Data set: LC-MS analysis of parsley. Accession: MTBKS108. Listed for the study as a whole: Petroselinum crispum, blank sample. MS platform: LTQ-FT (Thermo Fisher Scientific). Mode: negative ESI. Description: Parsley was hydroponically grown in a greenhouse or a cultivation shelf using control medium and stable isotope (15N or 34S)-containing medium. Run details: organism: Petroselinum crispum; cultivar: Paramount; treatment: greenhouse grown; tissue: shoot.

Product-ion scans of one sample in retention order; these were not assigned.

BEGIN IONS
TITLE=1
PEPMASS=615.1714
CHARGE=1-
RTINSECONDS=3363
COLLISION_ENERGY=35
307.141 8
308.144 8
350.200 4
425.182 15
426.165 19
427.294 46
428.292 95
452.246 5
469.159 29
470.175 100
471.144 12
472.163 37
509.089 5
510.222 41
513.262 3
514.201 5
554.053 4
572.187 17
END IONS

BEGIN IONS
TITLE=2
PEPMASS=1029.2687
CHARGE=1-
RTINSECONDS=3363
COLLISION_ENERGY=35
542.413 7
895.134 9
942.875 3
981.372 5
985.252 100
END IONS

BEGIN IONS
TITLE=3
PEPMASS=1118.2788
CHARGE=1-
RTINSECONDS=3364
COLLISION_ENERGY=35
618.506 100
718.602 28
761.453 23
855.659 89
879.525 40
904.445 46
928.166 62
1073.547 64
1074.530 73
1087.862 89
END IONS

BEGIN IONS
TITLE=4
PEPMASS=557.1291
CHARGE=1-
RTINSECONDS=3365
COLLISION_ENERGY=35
349.134 4
471.233 6
513.066 100
END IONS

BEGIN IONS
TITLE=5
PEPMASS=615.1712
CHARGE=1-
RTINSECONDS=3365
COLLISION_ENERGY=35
307.095 7
308.251 6
350.155 5
425.302 16
426.147 16
427.261 38
428.291 99
452.237 5
469.244 27
470.222 100
471.216 13
472.157 37
509.424 7
510.217 35
514.203 8
554.366 5
572.288 17
598.294 6
END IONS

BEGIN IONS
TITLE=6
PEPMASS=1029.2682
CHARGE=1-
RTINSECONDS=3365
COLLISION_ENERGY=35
314.937 20
573.217 38
587.211 60
616.947 12
830.436 53
853.832 26
867.200 24
985.374 100
END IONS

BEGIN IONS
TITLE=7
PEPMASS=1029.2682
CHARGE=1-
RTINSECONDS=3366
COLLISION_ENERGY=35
986.173 100
END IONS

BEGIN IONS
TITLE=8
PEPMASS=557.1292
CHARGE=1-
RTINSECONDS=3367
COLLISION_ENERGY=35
349.199 5
471.220 5
513.106 100
END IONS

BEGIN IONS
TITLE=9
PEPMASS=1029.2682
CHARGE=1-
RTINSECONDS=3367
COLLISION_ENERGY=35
515.415 9
720.240 12
943.336 29
985.015 100
985.765 10
END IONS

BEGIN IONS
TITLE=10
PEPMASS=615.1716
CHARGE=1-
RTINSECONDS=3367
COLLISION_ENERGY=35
307.197 13
308.214 7
313.249 4
350.123 4
425.177 16
426.177 20
427.312 47
428.188 100
452.312 4
469.325 48
470.181 82
471.147 14
472.112 39
509.320 8
510.267 34
513.984 8
572.173 18
598.220 6
END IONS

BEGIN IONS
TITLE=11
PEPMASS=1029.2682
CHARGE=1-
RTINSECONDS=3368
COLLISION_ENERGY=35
985.425 5
986.064 100
END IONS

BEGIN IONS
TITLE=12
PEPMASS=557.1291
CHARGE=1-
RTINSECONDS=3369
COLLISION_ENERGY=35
349.303 4
471.216 5
513.082 100
END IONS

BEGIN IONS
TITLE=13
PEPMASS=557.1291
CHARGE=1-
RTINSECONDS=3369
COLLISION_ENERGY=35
513.037 100
514.138 6
END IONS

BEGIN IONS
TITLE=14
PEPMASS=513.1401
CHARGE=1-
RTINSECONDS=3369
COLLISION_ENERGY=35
162.988 73
325.151 5
349.165 100
469.186 68
END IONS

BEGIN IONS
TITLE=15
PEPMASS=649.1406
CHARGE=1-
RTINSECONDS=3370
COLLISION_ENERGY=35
254.099 5
272.189 57
313.032 5
337.174 3
375.244 12
376.371 7
473.379 5
487.182 17
547.096 5
563.013 4
588.158 7
589.210 5
605.257 100
606.268 4
607.245 8
630.319 7
631.216 7
633.006 3
END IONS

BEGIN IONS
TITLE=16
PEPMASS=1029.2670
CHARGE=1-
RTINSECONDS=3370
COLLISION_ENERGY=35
541.095 3
677.291 3
853.423 10
854.173 7
944.223 4
985.685 35
986.331 100
END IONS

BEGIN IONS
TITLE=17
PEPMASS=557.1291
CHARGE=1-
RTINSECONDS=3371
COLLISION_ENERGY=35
471.219 4
513.057 100
END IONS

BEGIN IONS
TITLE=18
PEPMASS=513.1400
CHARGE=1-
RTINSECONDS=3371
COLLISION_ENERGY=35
163.062 55
325.149 5
349.106 100
409.279 3
469.238 56
END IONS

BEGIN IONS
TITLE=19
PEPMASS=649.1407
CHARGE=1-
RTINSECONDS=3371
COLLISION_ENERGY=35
254.185 7
272.112 21
375.198 7
487.210 9
545.278 4
547.042 6
588.210 5
605.128 100
630.309 8
631.218 7
END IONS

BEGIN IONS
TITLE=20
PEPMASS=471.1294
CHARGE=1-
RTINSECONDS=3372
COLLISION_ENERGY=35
145.022 6
146.082 4
163.002 77
163.982 27
307.066 100
308.203 97
427.162 27
428.205 85
END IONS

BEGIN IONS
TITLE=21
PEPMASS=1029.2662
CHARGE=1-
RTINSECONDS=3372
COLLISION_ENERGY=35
372.126 3
417.299 7
422.435 12
473.668 10
707.129 5
761.563 4
805.155 5
812.416 8
820.314 3
854.644 5
855.510 14
943.467 10
945.420 24
971.410 20
977.062 4
987.109 100
1013.618 4
END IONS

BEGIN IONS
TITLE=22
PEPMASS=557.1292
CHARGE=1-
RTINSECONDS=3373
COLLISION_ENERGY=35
513.049 100
END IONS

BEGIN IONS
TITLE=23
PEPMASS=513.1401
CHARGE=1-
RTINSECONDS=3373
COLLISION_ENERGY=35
163.091 55
325.259 4
349.138 100
469.240 58
END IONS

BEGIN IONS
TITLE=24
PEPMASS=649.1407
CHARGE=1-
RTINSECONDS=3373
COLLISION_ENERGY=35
272.181 8
487.163 4
563.026 4
588.362 4
589.239 3
605.168 100
606.237 4
END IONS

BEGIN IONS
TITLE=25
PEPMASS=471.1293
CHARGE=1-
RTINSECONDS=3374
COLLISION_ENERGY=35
145.088 6
162.977 67
164.077 34
307.079 73
308.091 100
427.131 15
428.278 86
END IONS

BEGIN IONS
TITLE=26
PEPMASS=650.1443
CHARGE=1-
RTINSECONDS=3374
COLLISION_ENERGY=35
272.228 21
313.244 36
314.182 18
418.208 16
487.017 20
488.289 16
505.405 20
528.246 15
575.375 14
586.898 16
590.553 18
605.289 15
606.176 100
613.573 26
627.673 17
630.807 28
631.884 69
632.574 20
END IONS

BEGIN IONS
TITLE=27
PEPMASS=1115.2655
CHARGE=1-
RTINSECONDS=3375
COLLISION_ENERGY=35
448.231 34
567.279 42
599.364 38
679.292 29
700.609 31
971.469 23
986.312 25
1056.524 53
1067.853 27
1070.322 97
1071.215 74
1086.598 100
1097.701 29
END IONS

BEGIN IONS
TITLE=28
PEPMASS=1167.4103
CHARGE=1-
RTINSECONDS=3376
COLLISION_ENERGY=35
499.333 4
606.433 4
770.939 5
854.341 3
943.323 3
991.541 4
1007.080 5
1022.278 4
1023.387 13
1079.243 100
1122.899 16
1125.537 4
1137.430 4
1144.911 5
1149.042 7
END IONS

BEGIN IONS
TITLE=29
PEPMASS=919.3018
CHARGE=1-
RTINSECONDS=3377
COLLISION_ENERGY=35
293.170 6
375.256 13
401.197 16
649.225 71
681.374 5
699.276 15
715.123 6
725.399 6
743.228 100
757.307 16
785.121 100
793.427 23
795.250 12
835.174 37
851.399 5
875.293 88
877.270 8
901.220 8
END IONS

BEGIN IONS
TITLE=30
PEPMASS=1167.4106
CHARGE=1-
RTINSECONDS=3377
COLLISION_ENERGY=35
505.276 3
535.596 5
583.620 5
745.452 3
833.162 5
1007.031 10
1079.369 100
END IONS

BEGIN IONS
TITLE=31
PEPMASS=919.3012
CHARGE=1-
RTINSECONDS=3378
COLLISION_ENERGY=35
357.189 7
375.203 13
397.195 13
401.303 32
616.750 8
649.156 58
699.337 14
715.305 7
725.378 7
743.267 93
757.393 13
785.276 100
793.368 37
795.306 15
835.280 29
875.264 97
877.294 10
901.290 10
END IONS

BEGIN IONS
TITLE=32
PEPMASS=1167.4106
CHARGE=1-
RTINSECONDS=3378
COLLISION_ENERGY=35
563.214 3
605.926 10
1006.368 5
1024.273 3
1038.299 9
1078.953 9
1080.326 100
1081.859 14
1090.626 3
1096.615 4
1123.838 3
1149.726 5
1150.540 4
1151.501 5
END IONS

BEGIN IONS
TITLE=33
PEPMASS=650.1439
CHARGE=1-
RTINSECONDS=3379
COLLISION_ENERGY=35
314.298 8
416.952 9
429.261 10
441.008 8
476.179 12
488.319 7
505.434 11
533.488 9
548.163 12
589.350 6
590.261 12
603.802 7
604.519 7
606.245 100
608.335 9
631.597 13
632.343 26
635.706 10
END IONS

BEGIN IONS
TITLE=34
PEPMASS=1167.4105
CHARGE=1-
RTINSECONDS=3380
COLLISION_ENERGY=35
605.176 4
621.441 4
1023.377 3
1047.680 5
1078.710 7
1079.324 100
1123.022 6
1145.065 4
END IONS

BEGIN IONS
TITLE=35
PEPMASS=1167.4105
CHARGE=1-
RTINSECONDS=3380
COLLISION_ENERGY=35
818.179 3
895.434 3
1038.145 5
1079.678 6
1080.427 100
1124.110 8
1150.346 4
END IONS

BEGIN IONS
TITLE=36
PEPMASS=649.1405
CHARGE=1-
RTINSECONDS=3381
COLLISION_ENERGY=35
208.932 8
298.967 11
314.085 21
327.211 11
416.979 14
487.285 22
488.202 50
563.339 11
589.305 10
590.399 9
604.485 9
605.251 32
606.214 100
608.409 18
609.260 7
620.269 17
631.906 43
632.852 24
END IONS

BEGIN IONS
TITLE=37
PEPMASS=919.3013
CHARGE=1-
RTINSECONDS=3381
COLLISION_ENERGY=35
291.233 7
375.247 15
401.178 19
485.063 7
649.221 56
699.339 14
715.163 9
743.298 74
757.377 12
785.182 100
793.349 30
795.264 18
835.154 25
851.355 6
875.210 91
877.329 7
889.417 6
901.307 8
END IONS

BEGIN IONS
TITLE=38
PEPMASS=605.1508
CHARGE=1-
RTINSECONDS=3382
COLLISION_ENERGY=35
269.058 100
270.085 100
311.145 5
312.055 5
443.327 3
444.199 7
473.194 21
474.178 48
545.234 11
546.241 48
563.179 20
564.148 100
587.214 3
END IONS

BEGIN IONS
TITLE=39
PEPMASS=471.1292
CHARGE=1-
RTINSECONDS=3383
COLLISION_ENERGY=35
145.073 5
163.032 53
307.107 100
427.217 59
END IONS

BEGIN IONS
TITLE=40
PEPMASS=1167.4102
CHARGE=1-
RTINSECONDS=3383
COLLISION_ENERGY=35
605.239 4
1080.344 100
1124.086 9
END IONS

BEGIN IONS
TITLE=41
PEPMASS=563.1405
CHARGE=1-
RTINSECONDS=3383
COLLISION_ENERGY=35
269.088 100
311.158 3
431.236 20
443.083 3
END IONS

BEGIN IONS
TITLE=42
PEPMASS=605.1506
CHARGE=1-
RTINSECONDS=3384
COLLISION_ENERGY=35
269.054 100
270.025 97
311.144 4
312.146 5
444.178 7
456.300 4
473.179 20
474.249 41
545.135 10
546.226 51
563.157 17
564.205 94
587.227 3
END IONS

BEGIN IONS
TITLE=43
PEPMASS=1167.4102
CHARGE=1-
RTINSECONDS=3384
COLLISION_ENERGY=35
606.172 5
954.110 4
1081.224 100
1083.358 4
1124.837 6
1125.558 4
END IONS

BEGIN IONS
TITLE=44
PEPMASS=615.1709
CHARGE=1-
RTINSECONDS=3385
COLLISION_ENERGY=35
307.085 20
325.217 9
349.140 11
389.252 4
425.124 12
427.307 47
451.168 21
469.261 97
471.201 100
509.309 16
513.104 25
553.149 17
571.088 5
597.121 3
END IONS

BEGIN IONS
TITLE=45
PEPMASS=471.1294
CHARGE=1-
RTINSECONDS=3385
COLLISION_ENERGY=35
145.035 4
162.996 48
307.098 100
427.212 55
END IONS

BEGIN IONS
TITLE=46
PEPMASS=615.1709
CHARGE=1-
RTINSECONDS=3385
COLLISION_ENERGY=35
307.123 10
308.140 15
427.240 17
428.239 31
429.307 30
451.208 8
452.181 14
453.215 16
469.300 27
470.234 68
471.175 100
472.134 65
473.225 69
511.239 14
514.263 26
515.228 19
554.152 13
555.232 20
END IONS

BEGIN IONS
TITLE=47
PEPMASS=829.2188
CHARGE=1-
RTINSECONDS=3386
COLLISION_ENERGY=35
587.214 3
651.391 3
652.356 8
653.497 10
767.463 3
785.133 100
END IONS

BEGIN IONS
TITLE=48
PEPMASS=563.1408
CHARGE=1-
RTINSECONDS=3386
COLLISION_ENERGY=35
269.071 100
311.130 4
431.103 21
443.136 4
END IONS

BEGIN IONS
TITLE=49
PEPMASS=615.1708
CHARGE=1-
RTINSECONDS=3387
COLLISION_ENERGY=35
307.169 21
325.171 7
349.128 8
389.240 4
425.238 12
427.163 46
451.228 20
469.173 98
471.148 100
509.214 17
513.211 28
553.205 23
571.154 6
END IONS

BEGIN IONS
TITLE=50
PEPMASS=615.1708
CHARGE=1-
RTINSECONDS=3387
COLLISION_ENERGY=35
307.141 15
308.198 14
426.167 9
427.268 26
428.199 24
429.167 34
452.245 15
453.219 16
469.195 24
470.263 78
471.237 100
472.142 51
473.120 97
511.298 17
514.085 13
515.164 29
554.330 10
555.184 25
END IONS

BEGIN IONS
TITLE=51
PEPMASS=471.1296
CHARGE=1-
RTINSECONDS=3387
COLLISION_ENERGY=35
144.951 5
163.084 40
307.113 100
325.191 4
350.120 4
427.170 47
END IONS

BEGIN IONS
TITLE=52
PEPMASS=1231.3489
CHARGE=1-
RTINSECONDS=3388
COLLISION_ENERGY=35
469.047 10
596.933 14
626.266 28
717.523 21
759.634 13
797.348 27
878.815 64
930.439 19
1025.308 12
1032.320 34
1053.229 20
1067.192 11
1087.249 62
1128.953 21
1169.568 20
1187.118 19
1211.651 41
1213.370 100
END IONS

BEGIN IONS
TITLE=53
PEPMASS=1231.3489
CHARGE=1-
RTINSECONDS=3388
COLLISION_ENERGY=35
617.029 12
670.922 15
695.334 11
794.863 25
821.421 16
923.346 25
936.695 21
1028.530 13
1053.552 32
1067.348 13
1068.232 22
1087.755 47
1088.467 28
1169.298 16
1187.481 100
1188.358 83
1200.854 13
1214.302 90
END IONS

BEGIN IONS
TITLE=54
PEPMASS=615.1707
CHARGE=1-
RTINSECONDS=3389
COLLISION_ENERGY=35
307.130 17
325.152 7
349.241 9
389.183 6
425.198 13
427.285 41
451.202 21
469.152 100
471.115 93
509.261 16
513.257 25
553.204 19
571.174 4
END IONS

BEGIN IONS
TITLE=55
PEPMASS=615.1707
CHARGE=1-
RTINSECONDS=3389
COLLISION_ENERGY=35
307.212 12
308.176 10
325.090 5
326.160 7
350.142 7
426.107 10
427.139 12
428.235 41
451.151 8
452.263 19
469.183 33
470.231 95
471.170 24
472.191 100
510.249 17
513.233 6
514.239 23
554.262 23
END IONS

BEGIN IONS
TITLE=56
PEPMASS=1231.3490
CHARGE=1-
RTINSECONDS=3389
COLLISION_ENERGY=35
469.144 47
615.434 18
1027.345 13
1087.195 19
1129.023 49
1187.396 17
1212.005 100
1213.268 35
END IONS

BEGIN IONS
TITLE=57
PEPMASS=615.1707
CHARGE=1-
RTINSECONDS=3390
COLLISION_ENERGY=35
307.187 8
308.375 12
326.213 7
351.225 7
427.221 17
428.183 16
429.199 36
453.170 18
469.157 14
470.246 39
471.185 100
472.165 36
473.249 80
511.291 15
514.390 9
515.238 29
555.263 18
573.128 7
END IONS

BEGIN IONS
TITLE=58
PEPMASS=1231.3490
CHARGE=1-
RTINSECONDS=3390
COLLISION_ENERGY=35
383.244 11
420.416 16
616.227 11
668.391 23
906.295 10
1048.125 21
1051.362 14
1067.393 44
1068.186 10
1078.061 10
1087.018 29
1088.364 26
1125.985 8
1130.256 33
1170.333 21
1188.290 100
1212.302 17
1213.255 14
END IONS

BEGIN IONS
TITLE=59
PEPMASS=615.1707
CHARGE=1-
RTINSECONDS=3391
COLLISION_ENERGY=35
307.204 16
308.250 12
325.169 7
349.222 5
350.283 6
426.201 9
427.156 15
428.202 49
451.302 14
452.281 20
469.208 45
470.160 92
471.175 36
472.139 100
510.307 18
513.333 9
514.192 28
554.227 26
END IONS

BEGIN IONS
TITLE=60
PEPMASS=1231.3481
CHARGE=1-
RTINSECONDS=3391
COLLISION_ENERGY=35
536.193 34
583.207 48
641.494 56
677.796 25
1090.647 25
1145.249 86
1169.432 28
1187.286 21
1211.883 100
1213.607 85
END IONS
